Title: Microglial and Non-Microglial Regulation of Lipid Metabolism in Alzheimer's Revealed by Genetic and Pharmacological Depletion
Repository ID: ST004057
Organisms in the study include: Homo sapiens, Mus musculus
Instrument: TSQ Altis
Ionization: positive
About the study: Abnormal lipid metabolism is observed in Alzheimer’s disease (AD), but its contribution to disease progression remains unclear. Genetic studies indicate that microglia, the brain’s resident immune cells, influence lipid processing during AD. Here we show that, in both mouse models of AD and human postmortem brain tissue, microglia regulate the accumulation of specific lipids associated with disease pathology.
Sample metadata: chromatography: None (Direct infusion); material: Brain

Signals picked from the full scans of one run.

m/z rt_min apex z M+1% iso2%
579.5 0.19 4.2e5 - - -
664.0 0.19 4.1e5 - - -
838.2 0.20 5.9e5 - - -
500.3 0.20 5.6e5 - - -
707.8 0.20 4.6e5 - - -
730.2 0.21 7.2e5 - - -
761.8 0.21 6.0e5 - - -
727.9 0.21 5.9e5 - - -
763.1 0.21 5.9e5 - - -
554.8 0.21 5.2e5 - - -
731.9 0.21 5.0e5 - - -
647.6 0.21 4.4e5 - - -
864.5 0.22 9.2e5 - - -
595.2 0.22 8.7e5 - - -
753.3 0.22 6.3e5 - - -
577.2 0.22 5.8e5 - - -
808.1 0.22 5.4e5 - - -
712.2 0.22 5.2e5 - - -
729.2 0.22 4.9e5 - - -
849.9 0.22 4.8e5 - - -
785.3 0.23 6.2e5 - - -
721.7 0.23 5.4e5 - - -
786.8 0.23 5.4e5 - - -
598.9 0.23 5.1e5 - - -
663.4 0.23 4.7e5 - - -
532.6 0.23 4.7e5 - - -
717.0 0.23 4.7e5 - - -
518.8 0.23 4.5e5 - - -
855.8 0.23 4.3e5 - - -
754.1 0.23 8.5e5 - - -
561.5 0.23 5.3e5 - - -
593.6 0.23 4.8e5 - - -
869.1 0.23 4.2e5 - - -
876.2 0.24 7.0e5 - - -
777.8 0.24 6.0e5 - - -
537.5 0.24 5.6e5 - - -
636.0 0.24 5.4e5 - - -
611.2 0.24 4.5e5 - - -
848.9 0.24 4.5e5 - - -
536.5 0.24 4.2e5 - - -
830.5 0.25 1.0e6 - - -
752.2 0.25 6.3e5 - - -
673.8 0.25 4.6e5 - - -
567.9 0.25 4.5e5 - - -
678.0 0.25 4.3e5 - - -
747.8 0.25 4.1e5 - - -
734.5 0.26 1.5e6 - - -
909.5 0.26 5.1e5 - - -
962.7 0.26 4.5e5 1 79 -
916.0 0.26 4.2e5 - - -
550.6 0.27 7.9e5 - - -
734.2 0.27 5.9e5 - - -
639.6 0.27 5.6e5 - - -
635.3 0.27 4.5e5 - - -
505.4 0.27 4.3e5 - - -
854.0 0.27 4.1e5 - - -
631.6 0.28 9.2e5 - - -
850.6 0.28 5.9e5 - - -
630.0 0.28 5.4e5 - - -
955.4 0.28 5.2e5 - - -
953.6 0.28 4.8e5 - - -
666.5 0.28 4.4e5 - - -
600.7 0.28 4.1e5 - - -
697.9 0.28 4.1e5 - - -
696.4 0.28 2.1e6 1 54 -
544.4 0.28 4.9e5 - - -
871.7 0.28 4.7e5 - - -
901.2 0.28 4.5e5 - - -
599.9 0.28 4.2e5 - - -
526.3 0.29 7.4e5 - - -
831.7 0.29 6.2e5 - - -
839.8 0.29 4.7e5 - - -
628.9 0.29 4.4e5 - - -
584.7 0.30 4.7e5 - - -
591.8 0.30 4.6e5 - - -
823.9 0.30 4.5e5 - - -
909.1 0.30 4.5e5 - - -
801.8 0.30 4.4e5 - - -
972.3 0.30 4.1e5 - - -
511.9 0.31 8.1e5 - - -
910.2 0.31 7.0e5 1 60 -
532.0 0.31 5.7e5 - - -
512.5 0.31 5.6e5 - - -
951.5 0.31 4.9e5 - - -
871.0 0.31 4.8e5 - - -
921.5 0.32 8.9e5 1 67 -
920.6 0.32 7.0e5 - - -
919.7 0.32 6.1e5 - - -
735.4 0.32 5.7e5 - - -
646.4 0.32 5.4e5 - - -
598.7 0.32 4.9e5 - - -
508.1 0.32 4.8e5 - - -
663.8 0.32 4.1e5 - - -
779.3 0.33 6.9e5 - - -
833.1 0.33 4.7e5 - - -
608.9 0.33 4.7e5 - - -
522.4 0.33 4.6e5 - - -
861.3 0.33 4.2e5 - - -
605.1 0.33 1.2e6 - - -
822.3 0.33 5.1e5 - - -
